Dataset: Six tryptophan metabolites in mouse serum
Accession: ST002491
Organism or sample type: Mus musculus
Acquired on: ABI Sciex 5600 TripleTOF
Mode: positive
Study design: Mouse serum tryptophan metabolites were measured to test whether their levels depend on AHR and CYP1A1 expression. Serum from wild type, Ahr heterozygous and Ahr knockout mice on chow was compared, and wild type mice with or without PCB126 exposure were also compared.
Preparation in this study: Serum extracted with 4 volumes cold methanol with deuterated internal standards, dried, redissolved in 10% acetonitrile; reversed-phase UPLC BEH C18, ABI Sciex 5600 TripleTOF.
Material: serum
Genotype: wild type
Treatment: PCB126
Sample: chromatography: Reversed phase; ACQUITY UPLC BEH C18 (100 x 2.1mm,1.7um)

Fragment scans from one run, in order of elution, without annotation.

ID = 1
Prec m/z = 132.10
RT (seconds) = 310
mass/charge, height
55.9335, 196
56.9328, 34
62.9279, 219
69.0655, 23
71.9277, 120
72.9342, 434
73.9370, 178
89.9365, 46
90.9022, 999
90.9421, 34
103.9543, 32
113.9566, 172
$$$$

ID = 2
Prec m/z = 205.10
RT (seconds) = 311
mass/charge, height
55.0552, 893
55.9343, 57
59.0480, 294
83.0485, 353
96.9582, 151
111.0386, 242
111.0478, 283
118.0644, 999
121.0234, 379
129.0513, 87
130.9273, 351
149.0305, 187
159.0946, 725
187.0937, 786
$$$$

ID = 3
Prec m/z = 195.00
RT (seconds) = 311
mass/charge, height
67.0521, 167
91.0549, 488
121.0752, 563
121.1039, 113
131.9351, 470
135.0402, 238
135.8969, 358
149.0831, 999
163.0716, 980
177.0895, 136
$$$$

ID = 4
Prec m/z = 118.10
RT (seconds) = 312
mass/charge, height
55.9341, 259
58.0647, 545
58.9538, 34
59.0733, 182
59.9294, 93
71.9278, 284
72.9363, 999
76.9313, 80
89.9379, 121
98.9597, 26
100.9388, 44
$$$$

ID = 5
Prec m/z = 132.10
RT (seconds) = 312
mass/charge, height
55.9337, 187
62.9294, 113
67.9396, 37
69.0727, 62
71.9286, 55
72.9362, 590
73.9374, 108
86.0936, 77
89.9421, 46
90.9024, 999
90.9406, 37
103.9520, 61
113.9566, 28
$$$$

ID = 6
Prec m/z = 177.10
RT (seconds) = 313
mass/charge, height
55.9335, 890
56.9403, 191
59.0519, 59
65.0392, 41
71.9220, 43
71.9296, 152
72.9364, 999
73.9474, 65
89.9400, 132
91.0517, 24
94.8989, 227
96.9595, 530
116.9242, 137
117.9354, 220
124.9602, 28
126.9686, 86
131.0855, 58
135.9274, 192
135.9457, 118
149.0269, 341
158.9628, 336
$$$$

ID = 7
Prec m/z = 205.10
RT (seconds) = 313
mass/charge, height
55.0537, 999
59.0479, 331
65.0375, 22
67.0537, 60
81.0699, 25
83.0479, 765
95.0856, 36
101.0603, 967
105.0658, 38
111.0434, 772
118.0680, 95
127.0541, 21
129.0537, 469
141.0838, 44
146.0586, 78
149.0153, 22
163.9635, 23
169.0832, 107
187.0958, 813
$$$$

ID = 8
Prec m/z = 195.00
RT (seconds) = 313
mass/charge, height
77.0403, 88
91.0551, 382
163.0795, 383
177.0531, 999
$$$$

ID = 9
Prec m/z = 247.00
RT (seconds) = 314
mass/charge, height
131.0718, 139
132.1040, 557
189.0310, 999
201.1256, 515
202.8700, 863
205.9091, 348
$$$$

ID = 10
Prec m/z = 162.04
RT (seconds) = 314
mass/charge, height
55.9376, 36
57.9347, 98
70.0620, 97
70.0705, 40
73.0277, 999
98.9607, 104
102.9458, 278
116.0733, 353
120.9526, 35
143.9500, 77
143.9618, 39
144.0667, 155
148.9583, 39
$$$$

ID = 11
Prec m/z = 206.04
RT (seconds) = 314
mass/charge, height
55.0505, 244
56.0586, 273
83.0486, 333
84.0511, 134
101.0572, 220
102.0608, 295
104.0489, 223
112.0506, 155
130.0569, 999
131.0684, 84
143.0732, 87
145.0937, 659
160.1111, 831
188.0987, 751
188.1075, 600
$$$$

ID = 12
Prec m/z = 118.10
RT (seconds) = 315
mass/charge, height
55.0549, 29
55.9348, 220
58.0651, 772
58.9526, 49
59.0729, 193
71.9296, 288
72.0798, 34
72.9365, 999
76.9287, 39
76.9354, 49
89.9383, 245
$$$$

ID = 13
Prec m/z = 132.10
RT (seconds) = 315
mass/charge, height
55.9338, 140
56.9403, 32
62.9287, 193
69.0674, 41
71.9285, 113
72.9341, 206
73.9378, 117
86.0948, 87
89.9383, 74
90.9022, 999
90.9443, 41
100.9316, 25
103.9552, 26
113.9602, 36
$$$$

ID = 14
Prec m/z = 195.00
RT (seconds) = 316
mass/charge, height
77.0428, 999
91.0483, 362
108.0527, 394
136.0468, 221
149.0642, 695
149.0763, 232
152.0597, 935
$$$$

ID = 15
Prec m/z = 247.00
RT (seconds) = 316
mass/charge, height
59.0470, 119
115.0715, 374
116.0679, 333
164.9100, 397
172.8577, 203
172.8689, 203
206.0244, 999
228.9093, 468
229.0685, 351
$$$$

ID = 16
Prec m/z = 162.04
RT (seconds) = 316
mass/charge, height
55.9339, 30
57.9336, 83
58.9421, 73
70.0664, 85
72.9367, 23
73.0281, 999
74.9405, 47
84.9606, 25
98.9617, 67
99.9668, 103
102.9446, 110
116.0696, 251
120.9472, 90
144.0697, 65
$$$$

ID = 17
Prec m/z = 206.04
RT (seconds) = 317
mass/charge, height
55.9344, 182
59.0497, 187
131.0700, 278
188.1111, 999
$$$$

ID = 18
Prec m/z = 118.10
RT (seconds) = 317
mass/charge, height
55.9331, 354
56.9425, 69
57.9329, 31
58.0644, 812
59.0722, 124
59.9296, 73
61.9252, 32
71.9275, 445
72.9368, 999
76.9313, 121
89.9397, 309
98.9645, 41
102.0550, 41
$$$$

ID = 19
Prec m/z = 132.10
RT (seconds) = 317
mass/charge, height
55.9334, 135
56.9346, 23
62.9280, 156
71.9294, 105
72.9355, 479
73.9347, 157
86.0948, 76
89.9408, 73
90.9017, 999
90.9262, 23
90.9368, 111
103.9544, 55
113.9585, 124
$$$$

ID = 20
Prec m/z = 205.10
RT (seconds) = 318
mass/charge, height
55.0540, 241
56.9434, 245
72.9373, 208
74.0244, 140
83.0506, 999
91.0530, 232
100.9316, 326
101.0621, 163
105.0679, 83
111.0458, 342
115.0535, 566
117.0539, 176
131.0466, 651
145.9280, 196
148.9341, 396
159.0368, 307
159.0443, 102
160.9722, 309
$$$$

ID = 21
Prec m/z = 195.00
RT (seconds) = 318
mass/charge, height
77.0396, 359
121.1024, 676
135.0501, 951
149.0599, 999
163.0735, 523
$$$$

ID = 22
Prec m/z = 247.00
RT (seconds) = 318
mass/charge, height
115.0725, 999
172.8605, 918
202.8728, 995
229.1411, 353
$$$$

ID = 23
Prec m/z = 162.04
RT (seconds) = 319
mass/charge, height
57.9369, 121
70.0671, 129
73.0279, 999
79.9495, 24
82.0085, 24
88.0780, 37
98.9643, 99
99.9690, 126
102.9452, 27
116.0698, 342
144.0616, 119
$$$$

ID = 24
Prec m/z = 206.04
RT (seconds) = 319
mass/charge, height
146.8954, 999
160.1073, 695
$$$$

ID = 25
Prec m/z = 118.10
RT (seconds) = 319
mass/charge, height
55.9341, 301
56.0485, 28
56.9428, 48
57.9325, 31
58.0648, 675
58.9473, 49
59.0738, 197
59.9300, 29
71.9296, 296
72.9369, 999
76.9289, 109
89.9109, 35
89.9392, 101
$$$$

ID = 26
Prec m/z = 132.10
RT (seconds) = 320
mass/charge, height
55.9333, 178
56.9369, 23
62.9279, 122
71.9282, 85
72.9359, 369
73.9352, 76
86.0991, 34
89.9412, 56
90.9025, 999
90.9398, 53
90.9512, 29
103.9609, 37
113.9597, 109
$$$$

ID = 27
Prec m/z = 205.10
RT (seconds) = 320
mass/charge, height
55.0516, 299
55.9334, 482
56.9396, 61
84.0101, 222
89.9376, 153
91.0575, 385
115.0526, 346
117.0591, 262
117.9281, 88
129.0496, 275
130.9261, 461
146.0523, 390
146.0745, 999
159.0405, 254
$$$$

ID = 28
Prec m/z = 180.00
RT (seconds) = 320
mass/charge, height
82.0200, 999
$$$$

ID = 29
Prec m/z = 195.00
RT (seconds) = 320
mass/charge, height
72.9366, 535
91.0494, 299
108.0525, 325
149.0778, 191
163.0390, 400
163.0697, 999
177.0902, 416
$$$$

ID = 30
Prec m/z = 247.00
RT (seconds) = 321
mass/charge, height
56.0468, 160
72.9384, 91
101.0612, 323
112.9592, 455
124.0900, 358
202.8626, 153
205.9151, 999
$$$$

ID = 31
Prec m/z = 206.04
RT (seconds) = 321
mass/charge, height
55.9336, 906
68.0593, 999
146.0618, 366
146.9032, 734
188.1042, 830
$$$$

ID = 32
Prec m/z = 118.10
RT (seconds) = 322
mass/charge, height
55.9338, 328
57.0574, 30
57.9374, 76
58.0650, 673
58.9527, 46
59.0747, 168
59.9299, 77
71.9300, 302
72.9367, 999
76.9307, 182
89.9401, 251
98.9602, 40
$$$$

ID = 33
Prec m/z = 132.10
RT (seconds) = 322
mass/charge, height
55.9347, 183
62.9279, 171
71.9270, 57
72.9365, 377
73.9372, 140
86.0970, 21
89.9380, 43
90.9022, 999
90.9403, 32
103.9543, 75
$$$$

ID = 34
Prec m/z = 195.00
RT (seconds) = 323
mass/charge, height
65.0371, 69
77.0396, 38
78.0362, 57
91.0548, 395
92.0577, 999
107.0462, 22
108.0490, 22
131.0570, 74
135.0402, 125
136.0377, 50
149.0776, 66
$$$$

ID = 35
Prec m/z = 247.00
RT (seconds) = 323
mass/charge, height
59.0513, 542
113.0625, 562
130.9730, 202
172.8641, 695
177.9028, 940
183.0357, 477
189.0152, 969
189.0405, 485
201.0363, 999
203.0235, 753
$$$$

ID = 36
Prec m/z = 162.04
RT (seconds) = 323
mass/charge, height
55.9336, 41
63.0208, 22
70.0634, 34
73.0278, 999
82.0118, 37
87.9662, 25
89.0373, 128
91.0550, 78
102.9410, 69
116.0485, 183
116.0714, 327
118.0658, 133
120.9557, 149
132.0795, 62
144.0668, 65
146.0997, 74
$$$$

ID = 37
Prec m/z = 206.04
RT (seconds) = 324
mass/charge, height
55.0550, 999
55.9350, 530
59.0494, 327
84.0515, 585
101.0543, 427
101.0624, 428
112.0372, 300
112.0513, 450
132.0633, 652
188.0994, 583
$$$$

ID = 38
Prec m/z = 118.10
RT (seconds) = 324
mass/charge, height
55.0544, 25
55.9344, 331
56.9418, 26
57.9367, 43
58.0645, 924
58.9538, 35
59.0724, 147
59.9299, 139
71.9292, 393
72.9367, 999
76.9295, 60
89.9397, 170
91.0537, 54
100.9345, 115
$$$$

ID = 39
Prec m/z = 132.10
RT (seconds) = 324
mass/charge, height
55.9329, 140
62.9279, 194
71.9296, 119
72.9366, 408
73.9362, 179
89.9400, 93
90.9024, 999
90.9407, 68
113.9688, 40
$$$$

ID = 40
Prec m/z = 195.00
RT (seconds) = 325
mass/charge, height
65.0380, 53
66.0434, 88
76.0390, 200
77.0428, 74
91.0531, 408
92.0566, 999
121.0632, 27
149.0797, 49
152.0596, 89
167.0846, 83
$$$$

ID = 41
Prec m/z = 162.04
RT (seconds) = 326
mass/charge, height
55.9307, 21
57.9350, 49
58.9427, 39
63.0216, 62
65.0373, 52
70.0645, 109
73.0278, 999
84.9541, 99
89.0346, 118
89.0392, 27
90.0439, 41
91.0527, 150
98.9621, 21
99.9651, 64
99.9733, 29
102.9436, 65
116.0479, 235
116.0687, 307
117.0588, 108
118.0632, 285
144.0414, 155
$$$$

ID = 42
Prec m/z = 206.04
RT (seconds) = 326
mass/charge, height
55.9344, 103
91.0617, 983
102.0678, 555
146.8950, 999
164.9077, 529
$$$$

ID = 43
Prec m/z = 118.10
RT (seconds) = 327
mass/charge, height
55.9344, 290
58.0645, 715
58.9440, 38
59.0743, 211
59.9279, 53
71.9285, 204
72.9361, 999
76.9309, 91
89.0412, 28
89.9389, 196
91.0554, 89
100.9330, 40
$$$$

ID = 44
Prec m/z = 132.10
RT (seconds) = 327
mass/charge, height
55.9338, 182
56.9322, 29
62.9287, 132
71.9298, 178
72.9362, 472
73.9368, 140
86.0971, 101
89.9318, 22
89.9409, 40
90.9023, 999
90.9394, 70
90.9500, 36
103.9535, 62
113.9661, 131
114.9673, 24
$$$$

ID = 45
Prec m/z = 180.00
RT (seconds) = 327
mass/charge, height
80.9443, 999
$$$$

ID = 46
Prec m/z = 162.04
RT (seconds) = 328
mass/charge, height
55.9348, 43
57.9326, 104
58.9450, 22
65.0361, 35
70.0609, 96
73.0277, 999
79.9457, 51
89.0359, 61
98.9633, 43
99.9681, 115
102.9418, 73
116.0691, 368
118.0631, 156
130.9560, 123
$$$$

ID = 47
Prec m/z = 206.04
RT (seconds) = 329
mass/charge, height
55.0175, 44
55.9369, 178
56.9633, 179
79.0534, 264
84.9592, 219
91.0528, 57
95.0854, 405
105.0649, 183
123.0788, 270
123.0848, 132
125.0886, 133
130.0611, 135
181.0509, 999
$$$$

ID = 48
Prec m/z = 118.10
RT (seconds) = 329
mass/charge, height
55.9334, 258
56.9409, 54
57.9351, 69
58.0648, 577
59.0723, 110
59.9303, 21
67.0533, 37
71.9291, 391
72.9369, 999
76.9313, 63
89.9394, 170
97.9713, 63
100.9428, 36
$$$$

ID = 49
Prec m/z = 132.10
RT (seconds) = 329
mass/charge, height
55.9327, 331
56.9348, 45
62.9276, 220
68.0481, 30
71.9287, 191
72.9364, 592
73.9360, 330
86.0923, 22
86.1067, 45
89.9388, 103
90.9017, 999
90.9367, 34
90.9412, 23
103.9558, 86
113.9536, 103
113.9621, 183
$$$$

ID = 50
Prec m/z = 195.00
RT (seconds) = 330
mass/charge, height
57.9323, 162
77.0404, 506
91.0528, 339
92.0581, 478
105.0692, 219
138.9748, 251
149.0719, 87
149.0813, 260
149.0934, 87
163.0819, 999
167.0731, 276
177.0934, 379
$$$$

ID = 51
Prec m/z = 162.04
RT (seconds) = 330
mass/charge, height
55.9334, 41
57.9334, 32
70.0626, 69
72.9375, 41
73.0273, 999
81.0697, 37
98.9573, 103
102.9423, 70
116.0695, 220
116.0780, 45
118.9181, 105
130.9463, 32
$$$$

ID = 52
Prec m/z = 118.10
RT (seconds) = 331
mass/charge, height
55.9342, 199
56.9439, 59
58.0644, 620
59.0732, 176
59.9304, 72
71.9281, 198
72.9365, 999
76.9343, 130
89.9399, 163
98.9608, 55
99.9779, 64
$$$$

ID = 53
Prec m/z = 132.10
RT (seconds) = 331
mass/charge, height
55.9343, 143
56.9344, 105
62.9268, 140
71.9290, 148
72.9358, 620
73.9376, 230
86.0947, 338
89.9409, 28
90.9027, 999
113.9635, 215
117.0606, 32
$$$$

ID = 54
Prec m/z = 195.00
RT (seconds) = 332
mass/charge, height
65.0395, 196
91.0609, 698
95.0847, 238
105.0716, 999
121.0759, 804
121.0883, 268
147.0435, 591
149.0753, 595
167.0663, 944
177.0847, 973
177.0943, 989
$$$$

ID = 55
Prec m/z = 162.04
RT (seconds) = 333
mass/charge, height
57.9323, 102
58.9408, 24
70.0662, 151
73.0285, 999
98.9589, 94
99.9681, 110
102.9411, 64
115.9570, 68
116.0700, 334
133.9803, 55
144.0682, 113
$$$$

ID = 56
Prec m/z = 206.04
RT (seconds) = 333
mass/charge, height
55.9350, 233
129.9767, 177
164.9028, 999
181.0524, 628
$$$$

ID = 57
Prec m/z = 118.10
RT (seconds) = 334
mass/charge, height
51.9465, 29
55.9344, 366
56.9415, 27
58.0644, 613
59.0738, 135
59.9298, 52
71.9280, 421
72.0816, 26
72.9363, 999
76.9278, 80
89.9409, 128
99.9803, 31
100.9416, 20
$$$$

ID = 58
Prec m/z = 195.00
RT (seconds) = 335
mass/charge, height
65.0391, 262
67.0517, 399
77.0377, 999
92.0599, 312
121.0637, 537
131.0903, 372
136.0467, 778
149.0755, 397
149.0950, 298
163.0727, 208
167.0738, 631
$$$$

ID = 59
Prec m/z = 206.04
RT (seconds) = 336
mass/charge, height
115.0739, 999
$$$$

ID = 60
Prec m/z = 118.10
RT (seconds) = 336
mass/charge, height
55.9337, 317
58.0648, 796
59.0734, 139
59.9304, 66
71.9291, 386
72.9370, 999
76.9318, 66
89.9389, 199
$$$$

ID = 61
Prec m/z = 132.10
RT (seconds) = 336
mass/charge, height
55.9342, 165
56.9335, 24
62.9288, 207
71.9272, 73
72.9368, 378
73.9352, 47
86.0943, 35
89.9388, 163
90.9031, 999
90.9369, 84
113.9555, 41
113.9674, 20
$$$$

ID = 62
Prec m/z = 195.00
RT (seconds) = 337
mass/charge, height
91.0542, 144
106.0554, 156
108.0569, 629
121.0340, 999
121.0632, 250
134.8925, 351
163.0724, 966
$$$$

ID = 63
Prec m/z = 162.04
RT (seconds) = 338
mass/charge, height
57.9363, 78
58.9455, 88
70.0643, 221
72.9360, 37
73.0279, 999
98.9657, 29
116.0620, 159
116.0706, 220
116.0781, 47
116.9744, 31
120.9462, 32
$$$$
